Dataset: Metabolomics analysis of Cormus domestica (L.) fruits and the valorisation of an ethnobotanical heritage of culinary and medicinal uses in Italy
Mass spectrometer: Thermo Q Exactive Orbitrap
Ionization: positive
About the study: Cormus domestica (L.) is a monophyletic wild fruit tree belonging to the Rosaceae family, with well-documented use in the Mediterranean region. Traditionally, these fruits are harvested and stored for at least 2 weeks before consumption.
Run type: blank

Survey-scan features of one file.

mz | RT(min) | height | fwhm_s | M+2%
127.1228 | 13.11 | 7.0e5 | 92 | -
106.9635 | 13.11 | 6.3e5 | 13 | -
193.0084 | 13.11 | 6.0e5 | 4 | -
265.1794 | 13.11 | 5.9e5 | 8 | -
192.9759 | 13.11 | 5.8e5 | 4 | -
341.8957 | 13.11 | 5.7e5 | 9 | -
142.9434 | 13.11 | 5.0e5 | 6 | -
300.8690 | 13.11 | 1.3e6 | 8 | -
288.8790 | 13.11 | 1.3e6 | 9 | -
109.9586 | 13.11 | 1.2e6 | 10 | -
335.9035 | 13.11 | 1.2e6 | 8 | -
124.9722 | 13.11 | 1.0e6 | 13 | -
464.7905 | 13.11 | 8.5e5 | 8 | -
155.0008 | 13.11 | 8.3e5 | 12 | -
281.9074 | 13.11 | 7.7e5 | 9 | -
392.8101 | 13.11 | 7.6e5 | 7 | -
297.0491 | 13.11 | 7.5e5 | 12 | -
254.9325 | 13.11 | 6.6e5 | 12 | -
317.9116 | 13.11 | 5.7e5 | 5 | -
114.9739 | 13.11 | 5.6e5 | 8 | -
264.8471 | 13.11 | 5.2e5 | 3 | -
219.0536 | 13.11 | 5.0e5 | 8 | -
217.1432 | 13.11 | 4.7e5 | 7 | -
171.9588 | 13.11 | 4.7e5 | 8 | -
367.2815 | 13.11 | 3.9e5 | 3 | -
118.9636 | 13.12 | 1.7e6 | 14 | -
320.9053 | 13.12 | 1.5e6 | 9 | -
337.9000 | 13.12 | 1.3e6 | 7 | -
339.8984 | 13.12 | 1.2e6 | 6 | -
159.9900 | 13.12 | 1.1e6 | 14 | -
364.8608 | 13.12 | 8.4e5 | 8 | -
112.9215 | 13.12 | 7.6e5 | 12 | -
178.9784 | 13.12 | 7.0e5 | 12 | -
924.7479 | 13.12 | 5.3e5 | 5 | -
269.1358 | 13.12 | 4.6e5 | 3 | -
123.9825 | 13.12 | 2.3e6 | 13 | -
262.9160 | 13.12 | 1.9e6 | 12 | -
107.9597 | 13.12 | 1.7e6 | 12 | -
146.9485 | 13.12 | 1.2e6 | 11 | -
290.8783 | 13.12 | 1.0e6 | 9 | -
181.0831 | 13.12 | 1.0e6 | 130 | -
219.0262 | 13.12 | 9.2e5 | 12 | -
138.9892 | 13.12 | 9.1e5 | 14 | -
166.9456 | 13.12 | 7.9e5 | 8 | -
98.9611 | 13.12 | 6.9e5 | 15 | -
292.9851 | 13.12 | 6.3e5 | 11 | -
106.9994 | 13.12 | 6.2e5 | 8 | -
170.0962 | 13.12 | 6.2e5 | 88 | -
320.8539 | 13.12 | 5.0e5 | 4 | -
355.2816 | 13.12 | 4.5e5 | 4 | -
163.0274 | 13.13 | 1.6e6 | 14 | -
167.9630 | 13.13 | 1.4e6 | 11 | -
659.5005 | 13.13 | 1.3e6 | 3 | -
110.9781 | 13.13 | 1.3e6 | 11 | -
160.9897 | 13.13 | 1.3e6 | 11 | -
174.9678 | 13.13 | 1.2e6 | 5 | -
907.7714 | 13.13 | 1.1e6 | 15 | -
394.8074 | 13.13 | 5.8e5 | 5 | -
302.8682 | 13.13 | 5.5e5 | 7 | -
206.9875 | 13.13 | 5.3e5 | 5 | -
133.9725 | 13.13 | 5.1e5 | 5 | -
288.9894 | 13.13 | 1.6e6 | 10 | -
317.1147 | 13.13 | 1.4e6 | 12 | -
119.9821 | 13.13 | 1.0e6 | 19 | -
95.9544 | 13.13 | 8.4e5 | 11 | -
548.4022 | 13.13 | 5.6e5 | 4 | -
230.8897 | 13.13 | 4.2e5 | 4 | -
259.0662 | 13.14 | 1.9e6 | 12 | -
146.0027 | 13.14 | 8.2e5 | 13 | -
279.0931 | 13.14 | 7.9e5 | 104 | -
203.9713 | 13.14 | 7.1e5 | 10 | -
103.9779 | 13.14 | 5.4e5 | 6 | -
210.0066 | 13.14 | 5.4e5 | 7 | -
307.8724 | 13.14 | 5.2e5 | 5 | -
255.1200 | 13.14 | 4.8e5 | 7 | -
102.0912 | 13.14 | 1.3e6 | 22 | -
280.1623 | 13.14 | 6.6e5 | 7 | -
430.2432 | 13.14 | 6.2e5 | 14 | -
104.0704 | 13.14 | 5.1e5 | 3 | -
201.0368 | 13.14 | 4.8e5 | 14 | -
169.0832 | 13.14 | 4.5e5 | 2 | -
311.2570 | 13.14 | 3.9e5 | 3 | -
172.9723 | 13.15 | 1.8e6 | 3 | -
194.9797 | 13.15 | 4.7e5 | 3 | -
286.8825 | 13.16 | 2.3e6 | 9 | -
174.9682 | 13.16 | 1.0e6 | 7 | -
585.3547 | 13.16 | 8.8e5 | 10 | -
205.0859 | 13.16 | 7.9e5 | 13 | -
169.9602 | 13.16 | 6.8e5 | 12 | -
136.0041 | 13.16 | 5.7e5 | 6 | -
419.3149 | 13.16 | 4.1e5 | 2 | -
322.9045 | 13.16 | 1.1e6 | 9 | -
172.9429 | 13.16 | 1.1e6 | 11 | -
171.9891 | 13.16 | 1.0e6 | 23 | -
146.9739 | 13.16 | 9.9e5 | 21 | -
143.9526 | 13.16 | 8.7e5 | 12 | -
174.1850 | 13.16 | 5.6e5 | 3 | -
186.9777 | 13.16 | 4.7e5 | 5 | -
152.0083 | 13.17 | 1.2e6 | 14 | -
121.0437 | 13.17 | 1.1e6 | 7 | -
